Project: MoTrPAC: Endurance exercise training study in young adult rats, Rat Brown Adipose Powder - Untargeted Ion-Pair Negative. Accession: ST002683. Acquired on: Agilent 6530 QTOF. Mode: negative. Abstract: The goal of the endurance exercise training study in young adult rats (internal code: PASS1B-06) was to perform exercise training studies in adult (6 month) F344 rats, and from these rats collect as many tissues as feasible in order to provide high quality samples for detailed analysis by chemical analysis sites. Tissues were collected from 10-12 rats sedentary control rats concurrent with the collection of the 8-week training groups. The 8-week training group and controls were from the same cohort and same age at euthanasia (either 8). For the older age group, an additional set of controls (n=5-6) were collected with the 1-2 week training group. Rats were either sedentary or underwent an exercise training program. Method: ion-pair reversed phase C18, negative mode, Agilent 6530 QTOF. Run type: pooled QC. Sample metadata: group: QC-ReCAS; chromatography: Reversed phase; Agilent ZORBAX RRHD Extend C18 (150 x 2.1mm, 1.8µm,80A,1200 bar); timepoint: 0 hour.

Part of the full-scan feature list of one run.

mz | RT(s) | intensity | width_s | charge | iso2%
554.149 | 465 | 2.4e3 | 13 | - | -
425.035 | 465 | 2.4e3 | 14 | - | -
558.960 | 465 | 2.3e3 | 6 | - | -
457.149 | 465 | 2.1e3 | 13 | - | -
388.031 | 465 | 2.0e3 | 10 | - | -
381.164 | 465 | 1.9e3 | 15 | - | -
549.026 | 465 | 1.8e3 | 4 | - | -
507.976 | 466 | 3.6e3 | 18 | - | -
215.922 | 466 | 3.1e3 | 14 | - | -
483.963 | 467 | 3.2e3 | 13 | - | -
501.960 | 467 | 2.4e3 | 17 | - | -
401.958 | 467 | 2.1e3 | 12 | - | -
519.936 | 467 | 2.0e3 | 8 | - | -
219.979 | 468 | 6.4e3 | 23 | - | -
343.971 | 468 | 4.5e3 | 16 | - | -
465.987 | 468 | 3.5e3 | 22 | - | -
237.951 | 468 | 3.4e3 | 19 | - | -
319.954 | 468 | 3.1e3 | 9 | - | -
352.246 | 469 | 2.0e3 | 8 | - | -
492.985 | 475 | 7.4e3 | 8 | 1 | -
405.031 | 475 | 6.7e3 | 6 | 1 | -
420.998 | 475 | 6.0e3 | 7 | - | -
422.954 | 475 | 5.7e3 | 6 | - | -
971.102 | 475 | 5.6e3 | 6 | 1 | -
337.044 | 475 | 4.7e3 | 6 | - | -
1015.063 | 475 | 3.9e3 | 5 | 1 | -
503.000 | 475 | 3.7e3 | 7 | 1 | -
661.081 | 475 | 3.3e3 | 5 | - | -
481.014 | 475 | 3.2e3 | 5 | - | -
509.016 | 475 | 2.1e3 | 7 | - | -
438.973 | 475 | 2.0e3 | 11 | - | -
302.002 | 475 | 2.0e3 | 5 | - | -
832.983 | 475 | 1.9e3 | 7 | - | -
527.958 | 475 | 1.9e3 | 7 | - | -
393.118 | 475 | 1.8e3 | 25 | - | -
427.015 | 476 | 5.7e3 | 7 | - | -
754.024 | 476 | 5.7e3 | 6 | 1 | -
993.083 | 476 | 5.3e3 | 5 | 1 | 11
429.988 | 476 | 4.9e3 | 7 | 1 | -
423.971 | 476 | 3.6e3 | 8 | - | -
386.024 | 476 | 3.2e3 | 7 | - | -
839.003 | 476 | 2.9e3 | 6 | 1 | -
748.008 | 476 | 2.9e3 | 6 | - | -
438.969 | 476 | 2.6e3 | 8 | - | -
571.944 | 476 | 2.2e3 | 7 | - | -
508.950 | 476 | 2.1e3 | 8 | - | -
1100.042 | 476 | 1.9e3 | 5 | 1 | -
441.944 | 476 | 1.9e3 | 7 | - | -
505.977 | 476 | 1.8e3 | 6 | - | -
486.967 | 477 | 4.3e3 | 8 | - | -
577.961 | 477 | 3.3e3 | 9 | - | -
662.939 | 477 | 1.9e3 | 9 | - | -
671.075 | 481 | 5.2e3 | 7 | 1 | -
686.086 | 482 | 3.2e3 | 7 | - | -
369.021 | 482 | 2.2e3 | 7 | - | -
525.989 | 482 | 1.8e3 | 7 | - | -
695.086 | 483 | 6.7e3 | 6 | 1 | 14
717.069 | 483 | 2.0e3 | 4 | - | -
432.017 | 484 | 7.0e3 | 8 | 1 | -
447.028 | 484 | 5.4e3 | 7 | 1 | -
725.108 | 484 | 4.5e3 | 6 | 1 | -
410.035 | 484 | 3.4e3 | 7 | - | -
732.080 | 484 | 2.8e3 | 6 | 1 | -
1058.145 | 484 | 2.1e3 | 5 | - | -
384.031 | 484 | 2.1e3 | 7 | 1 | -
817.057 | 484 | 1.9e3 | 6 | - | -
747.090 | 485 | 1.8e3 | 6 | 1 | -
243.899 | 487 | 3.3e3 | 31 | - | -
565.837 | 493 | 2.2e3 | 25 | - | -
656.831 | 493 | 1.8e3 | 22 | - | -
486.876 | 494 | 2.2e3 | 23 | - | -
376.210 | 500 | 1.8e3 | 9 | - | -
231.943 | 501 | 2.0e3 | 17 | - | -
650.815 | 503 | 1.9e3 | 25 | - | -
222.952 | 504 | 3.5e3 | 47 | - | -
480.859 | 505 | 2.2e3 | 22 | - | -
401.898 | 506 | 2.5e3 | 21 | - | -
225.926 | 507 | 7.0e3 | 26 | - | -
358.198 | 507 | 3.1e3 | 13 | 1 | -
395.881 | 507 | 2.1e3 | 24 | - | -
571.854 | 507 | 1.9e3 | 23 | - | -
360.072 | 512 | 4.3e3 | 9 | - | -
509.994 | 512 | 4.0e3 | 14 | 1 | -
879.040 | 512 | 3.6e3 | 9 | 1 | -
529.003 | 512 | 2.5e3 | 10 | - | -
964.016 | 512 | 2.4e3 | 12 | 1 | -
1055.201 | 513 | 7.4e3 | 5 | 1 | -
444.027 | 513 | 6.8e3 | 9 | - | -
300.107 | 513 | 6.1e3 | 7 | 1 | -
885.057 | 513 | 5.6e3 | 9 | 1 | 12
513.036 | 513 | 5.6e3 | 9 | 1 | -
510.061 | 513 | 5.3e3 | 8 | 1 | -
1169.123 | 513 | 4.9e3 | 7 | 1 | -
587.148 | 513 | 4.7e3 | 5 | - | -
1163.103 | 513 | 4.4e3 | 6 | 1 | 21
707.135 | 513 | 4.3e3 | 6 | - | -
791.087 | 513 | 4.1e3 | 7 | 1 | -
450.040 | 513 | 3.8e3 | 9 | - | -
1011.311 | 513 | 3.3e3 | 11 | 1 | 17
461.996 | 513 | 3.2e3 | 8 | - | -
737.084 | 513 | 3.0e3 | 6 | - | -
526.027 | 513 | 2.9e3 | 9 | 1 | -
813.072 | 513 | 2.8e3 | 7 | 1 | -
535.019 | 513 | 2.7e3 | 8 | - | -
1077.183 | 513 | 2.7e3 | 7 | - | -
1062.663 | 513 | 2.6e3 | 5 | - | -
532.044 | 513 | 2.5e3 | 8 | - | -
443.987 | 513 | 2.2e3 | 7 | - | -
1054.201 | 513 | 2.1e3 | 4 | - | -
1096.103 | 513 | 2.1e3 | 6 | 1 | 48
211.001 | 513 | 2.0e3 | 4 | - | -
453.015 | 513 | 2.0e3 | 10 | - | -
1140.106 | 513 | 1.9e3 | 4 | 1 | -
499.989 | 513 | 1.8e3 | 6 | - | -
794.060 | 514 | 7.2e3 | 8 | 1 | -
437.213 | 514 | 6.3e3 | 5 | - | -
504.045 | 514 | 5.4e3 | 8 | 1 | -
368.038 | 514 | 4.5e3 | 8 | - | -
793.046 | 514 | 4.3e3 | 7 | - | -
815.026 | 514 | 3.7e3 | 8 | - | -
730.119 | 514 | 3.5e3 | 7 | - | -
507.021 | 514 | 2.9e3 | 8 | - | -
816.041 | 514 | 2.6e3 | 8 | 1 | -
464.973 | 514 | 2.3e3 | 11 | - | -
1162.088 | 514 | 2.2e3 | 8 | - | -
316.073 | 514 | 2.0e3 | 5 | - | -
1185.086 | 514 | 1.9e3 | 6 | - | -
608.030 | 514 | 1.9e3 | 8 | 1 | -
1073.156 | 514 | 1.8e3 | 5 | 2 | -
1100.117 | 514 | 1.8e3 | 5 | 1 | -
325.107 | 515 | 3.8e3 | 5 | - | -
530.959 | 515 | 3.3e3 | 9 | - | -
594.972 | 515 | 2.7e3 | 15 | - | -
78.959 | 515 | 2.2e3 | 8 | - | -
670.093 | 515 | 1.9e3 | 9 | - | -
970.033 | 516 | 3.0e3 | 9 | 1 | -
130.944 | 517 | 5.6e3 | 23 | - | -
685.967 | 517 | 2.5e3 | 11 | - | -
679.950 | 517 | 2.5e3 | 10 | - | -
600.989 | 518 | 4.2e3 | 16 | 1 | -
116.928 | 518 | 3.9e3 | 15 | - | -
115.921 | 518 | 2.5e3 | 19 | - | -
420.144 | 519 | 1.9e3 | 8 | - | -
161.913 | 520 | 6.3e3 | 25 | - | -
309.113 | 520 | 4.3e3 | 5 | 1 | -
132.924 | 523 | 2.7e3 | 17 | - | -
243.899 | 523 | 1.9e3 | 25 | - | -
143.991 | 525 | 3.2e3 | 26 | - | -
222.952 | 526 | 3.1e3 | 28 | - | -
480.859 | 531 | 2.0e3 | 24 | - | -
225.926 | 532 | 6.2e3 | 21 | - | -
280.159 | 532 | 3.3e3 | 24 | - | -
820.768 | 534 | 1.8e3 | 23 | - | -
486.876 | 535 | 2.6e3 | 20 | - | -
316.921 | 535 | 2.4e3 | 15 | - | -
650.815 | 535 | 2.2e3 | 20 | - | -
735.791 | 535 | 2.1e3 | 16 | - | -
565.836 | 537 | 2.3e3 | 15 | - | -
571.854 | 537 | 2.0e3 | 24 | - | -
741.809 | 538 | 2.2e3 | 15 | - | -
245.035 | 539 | 3.0e3 | 8 | - | -
401.898 | 540 | 3.3e3 | 21 | - | -
328.045 | 540 | 3.2e3 | 5 | - | -
231.943 | 540 | 2.1e3 | 26 | - | -
756.052 | 543 | 3.4e3 | 11 | 1 | 20
847.046 | 543 | 2.1e3 | 10 | - | -
958.206 | 544 | 6.8e3 | 8 | 1 | 23
980.188 | 544 | 4.2e3 | 9 | 1 | 24
667.064 | 544 | 3.8e3 | 7 | 1 | 57
677.090 | 544 | 3.0e3 | 9 | - | -
841.028 | 544 | 2.2e3 | 10 | 1 | -
939.204 | 544 | 1.9e3 | 5 | 1 | -
740.086 | 545 | 4.1e3 | 9 | 1 | -
844.359 | 545 | 2.5e3 | 8 | 1 | 32
671.076 | 545 | 2.1e3 | 9 | - | -
762.069 | 546 | 2.6e3 | 11 | 1 | 30
733.051 | 546 | 2.2e3 | 9 | - | -
57.976 | 546 | 2.1e3 | 5 | - | -
773.197 | 547 | 4.5e3 | 6 | 1 | 18
734.068 | 547 | 4.5e3 | 11 | 1 | -
651.093 | 547 | 2.2e3 | 9 | - | -
661.128 | 547 | 2.1e3 | 5 | - | -
576.105 | 549 | 2.9e3 | 6 | - | -
395.087 | 549 | 2.6e3 | 5 | 1 | -
223.978 | 550 | 1.9e3 | 6 | - | -
338.066 | 551 | 2.3e3 | 6 | - | -
201.996 | 551 | 1.9e3 | 5 | - | -
117.019 | 552 | 2.4e3 | 6 | - | -
536.068 | 554 | 5.4e3 | 5 | 1 | -
844.162 | 554 | 2.3e3 | 7 | 1 | -
210.028 | 555 | 2.9e3 | 6 | - | -
78.959 | 555 | 2.8e3 | 6 | - | -
714.113 | 555 | 2.6e3 | 7 | 1 | -
421.064 | 555 | 2.6e3 | 5 | - | -
822.180 | 555 | 2.6e3 | 7 | 1 | 19
443.046 | 555 | 2.2e3 | 4 | - | -
862.152 | 555 | 1.9e3 | 4 | - | -
557.092 | 555 | 1.8e3 | 6 | - | -
712.160 | 556 | 3.3e3 | 7 | 1 | -
698.118 | 560 | 4.8e3 | 6 | 1 | -
130.944 | 560 | 3.1e3 | 16 | - | -
141.017 | 560 | 2.7e3 | 6 | - | -
486.876 | 560 | 2.0e3 | 17 | - | -
689.048 | 561 | 1.9e3 | 8 | - | -
756.985 | 562 | 5.0e3 | 7 | 1 | -
841.962 | 562 | 2.8e3 | 7 | 1 | -
883.239 | 562 | 1.8e3 | 8 | 1 | -
1175.067 | 563 | 5.3e3 | 5 | 1 | 16
665.991 | 563 | 4.7e3 | 7 | 1 | -
622.069 | 563 | 3.6e3 | 6 | 1 | -
1197.049 | 563 | 2.2e3 | 5 | 1 | -
669.032 | 563 | 2.1e3 | 4 | - | -
663.014 | 563 | 2.0e3 | 6 | 1 | -
750.969 | 563 | 1.8e3 | 7 | - | -
650.027 | 564 | 4.7e3 | 7 | 1 | -
704.041 | 564 | 2.4e3 | 6 | - | -
798.012 | 565 | 7.3e3 | 8 | 1 | 14
707.016 | 565 | 6.6e3 | 8 | 1 | -
706.000 | 565 | 2.6e3 | 6 | - | -
922.075 | 565 | 2.0e3 | 4 | - | -
710.059 | 566 | 2.6e3 | 7 | - | -
839.289 | 566 | 1.9e3 | 6 | 1 | -
726.030 | 566 | 1.8e3 | 7 | - | -
876.971 | 566 | 1.8e3 | 8 | 1 | -
535.037 | 567 | 4.6e3 | 6 | 1 | -
882.990 | 567 | 3.6e3 | 9 | 1 | 16
791.994 | 567 | 2.8e3 | 8 | 1 | -
967.968 | 567 | 2.7e3 | 9 | - | -
924.266 | 567 | 2.7e3 | 8 | 1 | -
1052.945 | 567 | 2.0e3 | 6 | 1 | -
386.034 | 569 | 5.6e3 | 6 | 1 | 12
174.040 | 570 | 3.1e3 | 6 | - | -
259.018 | 570 | 2.6e3 | 7 | - | -
112.985 | 570 | 2.0e3 | 10 | - | -
450.955 | 570 | 1.9e3 | 4 | - | -
650.814 | 571 | 1.9e3 | 18 | - | -
486.876 | 573 | 2.8e3 | 18 | - | -
673.052 | 573 | 1.9e3 | 5 | - | -
571.854 | 574 | 2.9e3 | 18 | - | -
401.899 | 574 | 2.4e3 | 11 | - | -
225.926 | 575 | 4.0e3 | 12 | - | -
656.832 | 576 | 2.3e3 | 12 | - | -
316.922 | 579 | 2.0e3 | 18 | - | -
1139.118 | 580 | 7.3e3 | 5 | 1 | -
1117.137 | 580 | 6.9e3 | 5 | 1 | -
1161.099 | 580 | 4.5e3 | 5 | 1 | -
750.001 | 580 | 4.5e3 | 7 | 1 | -
834.979 | 580 | 3.8e3 | 7 | 1 | -
659.008 | 580 | 2.2e3 | 7 | 1 | -
1183.080 | 580 | 2.0e3 | 5 | - | -
788.069 | 581 | 3.9e3 | 5 | 1 | -
382.101 | 581 | 2.1e3 | 5 | - | -
832.032 | 581 | 1.7e3 | 6 | - | -
810.051 | 582 | 2.9e3 | 5 | - | -
160.044 | 583 | 4.4e3 | 4 | - | -
590.091 | 583 | 3.9e3 | 9 | 1 | -
245.022 | 583 | 3.6e3 | 5 | - | -
442.017 | 584 | 4.9e3 | 8 | - | -
408.131 | 584 | 2.6e3 | 6 | - | -
402.997 | 585 | 6.7e3 | 7 | 1 | -
487.974 | 585 | 3.3e3 | 4 | - | -
345.135 | 585 | 2.3e3 | 5 | - | -
231.944 | 585 | 1.9e3 | 22 | - | -
137.038 | 587 | 6.1e3 | 4 | - | -
119.036 | 587 | 2.8e3 | 8 | - | -
827.046 | 587 | 2.1e3 | 6 | 1 | -
375.226 | 587 | 2.0e3 | 7 | - | -
369.276 | 588 | 4.3e3 | 7 | 1 | -
357.090 | 588 | 2.8e3 | 7 | 1 | -
59.015 | 589 | 7.1e3 | 12 | - | -
840.035 | 589 | 4.7e3 | 5 | 1 | 14
216.910 | 591 | 2.6e3 | 4 | - | -
459.099 | 592 | 3.3e3 | 4 | - | -
424.125 | 593 | 7.2e3 | 6 | 1 | -
361.130 | 593 | 3.9e3 | 5 | - | -
784.066 | 593 | 3.0e3 | 5 | - | -
686.100 | 593 | 2.7e3 | 6 | 1 | -
523.989 | 595 | 5.0e3 | 5 | - | -
545.972 | 595 | 3.4e3 | 6 | - | -
338.088 | 595 | 1.8e3 | 5 | - | -
617.959 | 596 | 4.6e3 | 7 | 1 | -
897.015 | 596 | 4.2e3 | 6 | 1 | -
441.040 | 596 | 2.9e3 | 7 | - | -
972.999 | 596 | 1.9e3 | 5 | - | -
611.942 | 596 | 1.9e3 | 8 | 1 | -
526.966 | 597 | 2.1e3 | 7 | - | -
918.998 | 597 | 2.1e3 | 5 | 1 | -
999.110 | 597 | 1.9e3 | 5 | - | -
702.937 | 598 | 2.9e3 | 6 | 1 | -
353.005 | 599 | 2.2e3 | 5 | - | -
326.193 | 603 | 3.7e3 | 75 | - | -
674.084 | 604 | 3.3e3 | 7 | 1 | -
684.139 | 605 | 4.2e3 | 6 | 1 | -
488.871 | 606 | 1.7e3 | 9 | - | -
764.556 | 612 | 2.5e3 | 28 | - | -
399.099 | 612 | 2.5e3 | 6 | - | -
723.872 | 614 | 2.8e3 | 9 | 1 | -
786.868 | 615 | 2.3e3 | 9 | 1 | -
820.770 | 615 | 1.8e3 | 29 | - | -
124.984 | 617 | 5.4e3 | 31 | - | -
761.581 | 620 | 1.8e3 | 29 | - | -
143.991 | 621 | 2.7e3 | 29 | - | -
443.252 | 622 | 2.1e3 | 8 | 1 | -
509.041 | 623 | 1.9e3 | 5 | - | -
430.112 | 624 | 2.4e3 | 5 | - | -
395.880 | 625 | 2.5e3 | 19 | - | -
303.083 | 626 | 5.5e3 | 6 | 1 | -
325.065 | 626 | 3.5e3 | 5 | - | -
388.060 | 626 | 1.9e3 | 5 | - | -
911.764 | 630 | 2.7e3 | 14 | - | -
172.991 | 632 | 5.5e3 | 5 | - | -
551.913 | 632 | 3.1e3 | 6 | - | -
721.867 | 632 | 2.9e3 | 4 | - | -
636.890 | 632 | 2.7e3 | 5 | - | -
212.002 | 633 | 6.9e3 | 6 | 1 | -
665.102 | 633 | 3.4e3 | 5 | 1 | -
466.935 | 633 | 3.1e3 | 5 | - | -
296.980 | 633 | 2.8e3 | 6 | - | -
132.923 | 633 | 2.1e3 | 10 | - | -
1132.126 | 633 | 2.1e3 | 6 | 1 | -
585.126 | 633 | 2.0e3 | 6 | - | -
750.081 | 633 | 1.8e3 | 5 | - | -
509.072 | 634 | 6.9e3 | 6 | - | -
1059.397 | 634 | 6.3e3 | 4 | 1 | 36
877.195 | 634 | 5.5e3 | 5 | 1 | -
530.038 | 634 | 5.2e3 | 6 | 1 | -
443.066 | 634 | 4.5e3 | 6 | 1 | -
813.184 | 634 | 4.5e3 | 5 | 1 | -
792.219 | 634 | 4.4e3 | 5 | 1 | -
962.173 | 634 | 3.9e3 | 5 | 1 | -
503.123 | 634 | 3.6e3 | 6 | 1 | -
1160.339 | 634 | 3.4e3 | 4 | 1 | -
130.944 | 634 | 3.2e3 | 10 | - | -
558.144 | 634 | 3.1e3 | 5 | - | -
411.139 | 634 | 3.0e3 | 4 | - | -
580.124 | 634 | 2.7e3 | 5 | - | -
239.143 | 634 | 2.3e3 | 6 | - | -
776.239 | 634 | 1.8e3 | 5 | 1 | -
491.025 | 634 | 1.8e3 | 7 | - | -
968.190 | 635 | 7.0e3 | 5 | 1 | 20
770.022 | 635 | 6.0e3 | 6 | 1 | -
509.139 | 635 | 5.6e3 | 8 | 1 | -
1053.166 | 635 | 4.9e3 | 5 | 1 | -
527.046 | 635 | 3.9e3 | 7 | 1 | 76
679.027 | 635 | 3.1e3 | 8 | 1 | -
443.108 | 635 | 2.4e3 | 6 | - | -
1047.150 | 635 | 2.3e3 | 6 | 1 | -
1138.143 | 635 | 2.1e3 | 7 | 1 | -
880.238 | 635 | 2.1e3 | 6 | - | -
774.203 | 635 | 2.1e3 | 6 | - | -
1067.274 | 635 | 2.0e3 | 4 | 1 | -
550.071 | 635 | 1.8e3 | 5 | - | -
512.114 | 636 | 5.4e3 | 8 | 1 | -
594.050 | 636 | 4.9e3 | 8 | 1 | -
855.000 | 636 | 3.6e3 | 8 | 1 | -
764.005 | 636 | 2.4e3 | 8 | - | -
848.983 | 636 | 2.4e3 | 8 | 1 | -
939.978 | 636 | 2.1e3 | 6 | 1 | -
597.091 | 637 | 1.8e3 | 7 | - | -
348.152 | 638 | 4.1e3 | 4 | - | -
432.127 | 638 | 3.8e3 | 4 | 1 | -
395.882 | 638 | 3.7e3 | 10 | - | -
225.926 | 639 | 6.4e3 | 16 | - | -
650.814 | 639 | 4.0e3 | 9 | - | -
622.990 | 639 | 3.6e3 | 6 | 1 | -
429.151 | 639 | 2.4e3 | 6 | - | -
1038.021 | 639 | 2.0e3 | 11 | - | -
792.946 | 640 | 4.9e3 | 6 | 1 | -
707.969 | 640 | 4.1e3 | 7 | - | -
565.838 | 640 | 4.0e3 | 9 | - | -
877.922 | 640 | 3.5e3 | 6 | - | -
962.900 | 640 | 3.0e3 | 6 | - | -
685.985 | 640 | 3.0e3 | 5 | - | -
820.770 | 640 | 2.8e3 | 11 | - | -
310.904 | 640 | 2.6e3 | 7 | - | -
1132.854 | 640 | 1.9e3 | 5 | 1 | -
735.792 | 641 | 3.1e3 | 15 | - | -
480.859 | 641 | 2.5e3 | 12 | - | -
1047.878 | 641 | 2.4e3 | 6 | - | -
905.749 | 641 | 1.9e3 | 12 | - | -
525.034 | 643 | 2.9e3 | 6 | 1 | -
283.081 | 643 | 1.8e3 | 6 | - | -
976.085 | 644 | 3.0e3 | 5 | 1 | -
869.127 | 644 | 2.7e3 | 6 | 1 | -
1061.061 | 644 | 2.2e3 | 5 | 1 | -
806.130 | 645 | 4.2e3 | 6 | 1 | -
891.110 | 645 | 3.5e3 | 6 | 1 | -
612.946 | 649 | 1.8e3 | 7 | - | -
527.971 | 650 | 2.6e3 | 10 | 1 | -
505.988 | 651 | 5.6e3 | 10 | 1 | -
417.118 | 652 | 6.8e3 | 7 | 1 | -
480.115 | 652 | 4.6e3 | 6 | 1 | -
141.017 | 657 | 2.0e3 | 11 | - | -
497.076 | 658 | 2.7e3 | 7 | - | -
358.197 | 663 | 1.9e3 | 7 | - | -
412.964 | 666 | 4.8e3 | 6 | 1 | -
462.191 | 666 | 4.4e3 | 11 | 1 | 11
598.177 | 666 | 2.9e3 | 6 | - | -
128.950 | 671 | 3.1e3 | 13 | - | -
161.913 | 672 | 5.4e3 | 40 | - | -
